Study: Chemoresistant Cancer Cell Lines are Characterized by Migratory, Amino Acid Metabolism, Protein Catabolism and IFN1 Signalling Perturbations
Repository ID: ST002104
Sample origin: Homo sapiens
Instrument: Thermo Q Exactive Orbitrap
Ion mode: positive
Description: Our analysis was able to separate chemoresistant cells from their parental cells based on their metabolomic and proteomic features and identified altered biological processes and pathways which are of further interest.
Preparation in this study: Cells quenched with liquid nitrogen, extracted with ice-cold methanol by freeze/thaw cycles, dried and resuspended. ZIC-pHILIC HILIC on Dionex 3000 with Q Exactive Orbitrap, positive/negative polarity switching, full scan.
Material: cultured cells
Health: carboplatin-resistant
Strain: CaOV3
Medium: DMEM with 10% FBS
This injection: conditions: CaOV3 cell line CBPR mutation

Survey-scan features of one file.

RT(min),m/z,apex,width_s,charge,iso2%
14.74,332.895,5.2e6,58,-,-
14.74,212.095,2.3e6,45,-,-
14.74,700.760,1.6e6,18,-,-
14.74,1038.683,1.1e6,27,-,-
14.74,280.092,1.1e6,25,-,-
14.74,325.988,8.8e5,14,-,-
14.75,264.014,2.7e6,16,-,-
14.75,184.057,2.1e6,19,-,-
14.75,146.982,2.0e6,19,-,-
14.75,489.955,2.0e6,15,-,-
14.75,664.783,2.0e6,30,-,-
14.75,285.996,1.8e6,16,-,-
14.75,389.121,1.6e6,12,-,-
14.75,458.796,1.5e6,31,-,-
14.75,726.784,1.5e6,28,-,-
14.75,491.953,1.0e6,13,-,-
14.75,125.000,9.8e5,16,-,-
14.75,357.898,9.7e5,13,-,-
14.75,547.914,8.8e5,9,-,-
14.77,252.078,4.3e6,12,-,-
14.77,390.828,3.5e6,34,-,-
14.77,642.801,3.4e6,29,-,-
14.77,128.946,2.3e6,12,-,-
14.77,644.798,2.0e6,31,-,-
14.77,128.969,1.6e6,18,-,-
14.77,184.100,1.2e6,9,-,-
14.77,1036.685,1.0e6,27,-,-
14.77,1010.660,9.0e5,18,-,-
14.78,456.799,2.2e6,30,-,-
14.78,986.638,2.0e6,13,-,-
14.78,582.797,1.7e6,31,-,-
14.78,784.744,1.5e6,16,-,-
14.80,702.496,4.9e6,54,-,-
14.80,558.818,3.4e6,31,-,-
14.80,248.913,3.3e6,56,-,-
14.80,498.816,2.2e6,34,-,-
14.80,128.936,1.9e6,16,-,-
14.80,724.739,1.1e6,21,-,-
14.80,206.035,1.1e6,12,-,-
14.80,868.723,1.0e6,12,-,-
14.80,984.638,9.5e5,20,-,-
14.80,266.011,8.8e5,16,-,-
14.81,580.799,2.4e6,27,-,-
14.81,952.704,1.1e6,26,-,-
14.81,250.910,1.1e6,59,-,-
14.81,930.676,9.4e5,16,-,-
14.81,128.991,9.3e5,5,-,-
14.81,820.668,8.7e5,12,-,-
14.83,560.816,2.1e6,33,-,-
14.83,902.656,1.8e6,16,-,-
14.83,702.756,1.7e6,15,-,-
14.83,786.739,1.5e6,26,-,-
14.83,842.700,1.4e6,10,-,-
14.83,1012.658,1.3e6,22,-,-
14.83,904.652,1.1e6,18,-,-
14.83,518.800,1.1e6,37,-,-
14.83,846.694,9.6e5,13,-,-
14.83,958.616,9.4e5,12,-,-
14.84,412.835,3.8e6,33,-,-
14.84,928.678,1.5e6,19,-,-
14.84,962.609,1.4e6,14,-,-
14.84,436.815,1.3e6,34,-,-
14.84,1012.668,1.1e6,11,-,-
14.84,782.698,9.9e5,10,-,-
14.84,620.771,9.9e5,21,-,-
14.84,722.743,9.8e5,21,-,-
14.84,206.076,8.8e5,12,-,-
14.84,940.775,8.6e5,14,-,-
14.86,392.825,2.5e6,33,-,-
14.86,926.682,1.4e6,15,-,-
14.86,988.632,1.3e6,16,-,-
14.86,354.830,1.2e6,27,-,-
14.86,736.688,1.1e6,14,-,-
14.86,794.645,8.6e5,10,-,-
14.88,308.218,2.6e6,26,-,-
14.88,434.817,2.1e6,29,-,-
14.88,188.176,1.3e6,38,-,-
14.88,830.772,1.2e6,17,-,-
14.88,612.734,1.1e6,18,-,-
14.88,856.795,1.1e6,18,-,-
14.88,448.786,1.0e6,27,-,-
14.88,332.848,9.3e5,26,-,-
14.89,306.871,3.8e6,42,-,-
14.89,572.914,1.6e6,23,-,-
14.89,852.604,1.1e6,16,-,-
14.89,656.896,1.0e6,37,-,-
14.89,998.736,9.0e5,16,-,-
14.89,914.752,8.8e5,20,-,-
14.91,105.043,5.3e6,116,-,-
14.91,282.993,1.8e6,16,-,-
14.91,654.899,1.2e6,17,-,-
14.91,972.714,9.7e5,16,-,-
14.91,804.748,8.9e5,15,-,-
14.92,772.812,1.2e6,14,-,-
14.92,224.969,1.1e6,15,-,-
14.92,387.122,1.1e6,19,-,-
14.92,604.850,1.0e6,23,-,-
14.92,269.911,8.9e5,31,-,-
14.94,544.893,1.9e6,16,-,-
14.94,404.950,1.2e6,19,-,-
14.94,628.875,1.1e6,22,-,-
14.94,602.852,1.0e6,9,-,-
14.94,688.831,9.5e5,16,-,-
14.94,714.855,9.2e5,18,-,-
14.94,882.818,8.7e5,22,-,-
14.94,832.765,8.6e5,12,-,-
14.95,244.079,5.0e6,37,-,-
14.95,395.215,3.0e6,27,-,-
14.95,340.952,1.7e6,16,-,-
14.95,128.971,1.5e6,35,-,-
14.95,104.992,1.4e6,22,-,-
14.95,381.103,1.0e6,8,-,-
14.95,806.738,9.0e5,8,-,-
14.97,320.967,4.5e6,17,-,-
14.97,378.925,3.3e6,16,-,-
14.97,570.917,2.5e6,20,-,-
14.97,261.011,2.1e6,17,-,-
14.97,176.056,1.8e6,11,-,-
14.97,630.873,1.2e6,20,-,-
14.97,508.917,1.2e6,20,-,-
14.97,342.949,9.0e5,19,-,-
14.97,746.789,9.0e5,18,-,-
14.98,162.951,3.5e6,22,-,-
14.98,354.963,3.5e6,15,-,-
14.98,424.871,2.3e6,16,-,-
14.98,352.125,2.2e6,11,-,-
14.98,402.951,1.7e6,17,-,-
14.98,359.005,1.4e6,13,-,-
14.98,356.960,1.4e6,14,-,-
14.98,380.923,1.3e6,14,-,-
14.98,164.948,1.3e6,15,-,-
14.98,520.867,1.3e6,18,-,-
14.98,371.104,1.2e6,10,-,-
14.98,510.914,9.6e5,16,-,-
14.98,484.891,9.4e5,22,-,-
14.98,518.871,9.3e5,21,-,-
14.98,662.808,9.1e5,15,-,-
14.98,482.893,8.8e5,10,-,-
15.00,308.955,4.3e6,13,-,-
15.00,242.001,1.9e6,10,-,-
15.00,105.988,1.8e6,42,-,-
15.00,231.033,1.6e6,15,-,-
15.00,332.981,1.6e6,12,-,-
15.00,558.905,1.4e6,14,-,-
15.00,532.881,1.4e6,15,-,-
15.00,448.898,1.2e6,15,-,-
15.00,472.877,1.0e6,12,-,-
15.00,492.847,9.5e5,17,-,-
15.00,140.068,9.2e5,18,-,-
15.00,480.834,8.9e5,14,-,-
15.01,328.940,3.1e6,14,-,-
15.01,376.927,3.1e6,17,-,-
15.01,222.972,3.1e6,17,-,-
15.01,220.019,3.0e6,11,-,-
15.01,359.091,2.5e6,9,-,-
15.01,412.922,2.0e6,16,-,-
15.01,297.005,2.0e6,12,-,-
15.01,546.891,1.9e6,19,-,-
15.01,390.940,1.9e6,14,-,-
15.01,494.842,1.5e6,17,-,-
15.01,171.077,1.3e6,15,-,-
15.01,380.987,1.2e6,13,-,-
15.01,487.022,1.1e6,8,-,-
15.01,484.828,1.1e6,14,-,-
15.01,344.994,1.0e6,17,-,-
15.01,299.960,9.6e5,8,-,-
15.01,500.946,9.3e5,17,-,-
15.01,428.976,9.0e5,38,-,-
15.01,436.884,8.7e5,11,-,-
15.01,315.128,8.6e5,10,-,-
15.01,374.107,8.6e5,12,-,-
15.03,366.913,3.1e6,14,-,-
15.03,272.979,2.2e6,13,-,-
15.03,422.875,1.7e6,13,-,-
15.03,474.922,1.5e6,16,-,-
15.03,386.898,1.3e6,15,-,-
15.03,475.009,1.1e6,8,-,-
15.03,368.910,1.1e6,15,-,-
15.03,508.854,1.1e6,16,-,-
15.03,416.964,1.0e6,14,-,-
15.03,642.887,9.6e5,14,-,-
15.04,364.916,3.7e6,13,-,-
15.04,253.015,3.4e6,14,-,-
15.04,213.048,3.0e6,12,-,-
15.04,337.110,1.9e6,7,-,-
15.04,429.063,1.8e6,12,-,-
15.04,147.089,1.7e6,11,-,-
15.04,330.937,1.7e6,13,-,-
15.04,482.830,1.6e6,17,-,-
15.04,318.987,1.5e6,12,-,-
15.04,417.050,1.4e6,9,-,-
15.04,147.087,1.4e6,15,-,-
15.04,388.895,1.2e6,15,-,-
15.04,534.878,1.1e6,12,-,-
15.04,470.881,1.1e6,16,-,-
15.04,438.946,1.1e6,14,-,-
15.04,134.045,1.0e6,8,-,-
15.04,426.869,9.8e5,15,-,-
15.04,170.055,9.8e5,13,-,-
15.04,584.929,9.2e5,16,-,-
15.04,127.970,8.6e5,42,-,-
15.06,101.071,3.4e6,14,-,-
15.06,148.074,2.1e6,14,-,-
15.06,147.098,1.8e6,9,-,-
15.06,440.016,1.7e6,10,-,-
15.06,147.064,1.5e6,15,-,-
15.06,414.919,1.3e6,16,-,-
15.06,147.053,1.3e6,10,-,-
15.06,147.061,1.2e6,8,-,-
15.06,147.122,1.1e6,8,-,-
15.06,506.857,1.0e6,13,-,-
15.06,392.937,1.0e6,14,-,-
15.06,450.896,9.8e5,14,-,-
15.06,452.028,9.1e5,7,-,-
15.06,446.854,9.0e5,9,-,-
15.07,360.076,2.3e6,8,-,-
15.07,497.975,1.1e6,10,-,-
15.07,338.095,9.8e5,8,-,-
15.09,382.057,2.6e6,9,-,-
15.09,102.055,2.6e6,13,-,-
15.09,372.088,1.0e6,9,-,-
15.10,170.043,1.2e6,15,-,-
15.10,493.847,1.1e6,13,-,-
15.10,589.779,9.5e5,8,-,-
15.10,427.875,8.9e5,13,-,-
15.12,389.879,3.0e6,10,-,-
15.12,387.882,2.7e6,11,-,-
15.12,377.929,2.3e6,11,-,-
15.12,369.916,1.7e6,11,-,-
15.12,383.041,1.5e6,8,-,-
15.12,499.886,1.1e6,11,-,-
15.12,520.941,1.1e6,8,-,-
15.12,555.846,1.1e6,9,-,-
15.12,405.023,1.0e6,7,-,-
15.12,361.059,1.0e6,5,-,-
15.12,557.844,8.6e5,11,-,-
15.13,329.924,5.3e6,11,-,-
15.13,311.957,5.2e6,12,-,-
15.13,319.971,3.7e6,13,-,-
15.13,251.980,2.3e6,10,-,-
15.13,445.841,2.1e6,12,-,-
15.13,413.906,2.0e6,10,-,-
15.13,313.954,1.9e6,10,-,-
15.13,497.888,1.8e6,10,-,-
15.13,471.864,1.3e6,10,-,-
15.13,415.903,1.3e6,10,-,-
15.13,435.888,1.3e6,13,-,-
15.13,523.913,1.3e6,11,-,-
15.13,505.798,1.1e6,12,-,-
15.13,371.913,1.1e6,10,-,-
15.13,462.983,1.0e6,8,-,-
15.13,495.844,1.0e6,12,-,-
15.13,429.872,9.1e5,11,-,-
15.13,391.877,8.7e5,9,-,-
15.15,331.921,3.0e6,13,-,-
15.15,192.139,2.9e6,9,-,-
15.15,398.325,2.5e6,13,-,-
15.15,447.838,2.4e6,11,-,-
15.15,439.930,1.5e6,10,-,-
15.15,449.836,1.2e6,13,-,-
15.15,507.795,9.1e5,6,-,-
15.16,149.064,2.8e6,10,-,-
15.16,128.946,2.1e6,12,-,-
15.16,581.871,1.0e6,11,-,-
15.16,437.885,8.8e5,12,-,-
15.18,248.865,1.9e6,40,-,-
15.18,473.862,1.1e6,13,-,-
15.18,615.802,8.9e5,11,-,-
15.20,162.076,3.7e6,10,-,-
15.21,960.617,1.4e6,16,-,-
15.21,606.824,9.1e5,15,-,-
15.21,212.043,9.0e5,12,-,-
15.23,206.041,1.6e6,11,-,-
15.23,288.857,1.4e6,16,-,-
15.23,228.022,1.2e6,10,-,-
15.23,786.739,1.2e6,15,-,-
15.23,378.856,1.0e6,10,-,-
15.23,402.882,8.8e5,16,-,-
15.24,410.790,4.0e6,17,-,-
15.24,468.749,2.3e6,19,-,-
15.24,648.711,1.8e6,12,-,-
15.24,640.756,1.7e6,16,-,-
15.24,878.629,1.6e6,14,-,-
15.24,672.691,1.4e6,15,-,-
15.24,536.790,1.4e6,14,-,-
15.24,620.771,1.2e6,16,-,-
15.24,904.654,1.0e6,16,-,-
15.24,227.114,1.0e6,8,-,-
15.24,332.848,1.0e6,16,-,-
15.24,724.738,9.5e5,15,-,-
15.24,722.741,8.6e5,13,-,-
15.26,472.791,3.2e6,40,-,-
15.26,618.774,3.1e6,16,-,-
15.26,392.851,2.9e6,20,-,-
15.26,638.758,1.9e6,14,-,-
15.26,466.753,1.9e6,15,-,-
15.26,510.767,1.7e6,16,-,-
15.26,404.775,1.4e6,20,-,-
15.26,412.789,1.3e6,20,-,-
15.26,926.683,1.1e6,16,-,-
15.26,762.712,1.1e6,15,-,-
15.26,810.765,1.0e6,13,-,-
15.26,474.789,1.0e6,37,-,-
15.27,344.819,4.2e6,39,-,-
15.27,390.854,3.8e6,46,-,-
15.27,532.795,3.7e6,38,-,-
15.27,146.165,3.6e6,37,-,-
15.27,508.770,3.5e6,20,-,-
15.27,616.776,3.1e6,16,-,-
15.27,470.794,3.1e6,17,-,-
15.27,104.071,2.9e6,15,-,-
15.27,402.778,2.7e6,19,-,-
15.27,414.833,2.5e6,49,-,-
15.27,676.732,2.4e6,15,-,-
15.27,444.770,2.4e6,17,-,-
15.27,792.650,1.7e6,13,-,-
15.27,818.673,1.7e6,15,-,-
15.27,580.800,1.6e6,15,-,-
15.27,588.709,1.5e6,16,-,-
15.27,612.734,1.5e6,16,-,-
15.27,758.720,1.4e6,14,-,-
15.27,842.702,1.4e6,9,-,-
15.27,450.783,1.4e6,13,-,-
15.27,736.688,1.4e6,15,-,-
15.27,900.657,1.3e6,11,-,-
15.27,470.746,1.3e6,16,-,-
15.27,526.709,1.3e6,17,-,-
15.27,726.785,1.2e6,11,-,-
15.27,373.233,1.0e6,6,-,-
15.27,728.779,9.4e5,7,-,-
15.27,696.717,9.3e5,10,-,-
15.27,870.719,9.1e5,14,-,-
15.27,868.723,8.9e5,12,-,-
15.27,790.652,8.8e5,12,-,-
15.29,122.938,5.5e6,62,-,-
15.29,408.793,4.3e6,19,-,-
15.29,362.241,3.1e6,8,2,-
15.29,590.753,2.9e6,16,-,-
15.29,556.774,2.2e6,16,-,-
15.29,594.748,1.9e6,15,-,-
15.29,554.777,1.9e6,17,-,-
15.29,760.715,1.9e6,14,-,-
15.29,876.632,1.8e6,15,-,-
15.29,702.757,1.7e6,14,-,-
15.29,850.606,1.6e6,11,-,-
15.29,452.807,1.6e6,39,-,-
15.29,128.940,1.5e6,14,-,-
15.29,678.729,1.4e6,13,-,-
15.29,936.587,1.4e6,17,-,-
15.29,794.646,1.3e6,16,-,-
15.29,698.715,1.3e6,12,-,-
15.29,664.783,1.3e6,14,-,-
15.29,934.593,1.3e6,33,-,-
15.29,732.696,1.2e6,15,-,-
15.29,462.734,1.2e6,10,-,-
15.29,102.128,1.1e6,7,-,-
15.29,620.643,9.4e5,17,-,-
15.29,442.901,9.1e5,19,-,-
15.29,666.780,8.9e5,12,-,-
15.29,854.599,8.6e5,13,-,-
15.29,622.639,8.6e5,14,-,-
15.30,330.850,5.3e6,43,-,-
15.30,118.123,4.0e6,5,-,-
15.30,534.792,3.4e6,17,-,-
15.30,364.830,3.3e6,17,-,-
15.30,446.768,3.0e6,37,-,-
15.30,530.750,2.4e6,17,-,-
15.30,400.781,2.1e6,21,-,-
15.30,734.692,2.0e6,15,-,-
15.30,652.706,1.9e6,16,-,-
15.30,844.697,1.8e6,15,-,-
15.30,852.605,1.7e6,13,-,-
15.30,460.739,1.5e6,12,-,-
15.30,346.816,1.5e6,17,-,-
15.30,390.805,1.2e6,17,-,-
15.30,816.677,1.2e6,11,-,-
15.30,616.728,1.1e6,13,-,-
15.30,908.566,1.1e6,14,-,-
15.30,586.711,1.0e6,16,-,-
15.30,128.991,8.6e5,13,-,-
15.30,674.685,8.6e5,14,-,-
15.32,450.810,4.3e6,39,-,-
15.32,448.813,4.2e6,38,-,-
15.32,342.822,4.2e6,38,-,-
15.32,484.742,2.1e6,16,-,-
15.32,528.753,2.0e6,18,-,-
15.32,674.735,1.9e6,13,-,-
15.32,164.930,1.8e6,47,-,-
15.32,708.667,1.8e6,14,-,-
15.32,614.733,1.8e6,16,-,-
15.32,710.664,1.7e6,12,-,-
15.32,351.752,1.7e6,6,-,-
15.32,562.684,1.3e6,16,-,-
15.32,532.748,1.3e6,36,-,-
15.32,646.667,1.2e6,14,-,-
15.32,170.154,1.2e6,5,-,-
15.32,706.671,1.1e6,7,-,-
15.32,820.672,1.1e6,14,-,-
15.32,590.706,1.1e6,16,-,-
15.32,155.043,1.1e6,15,-,-
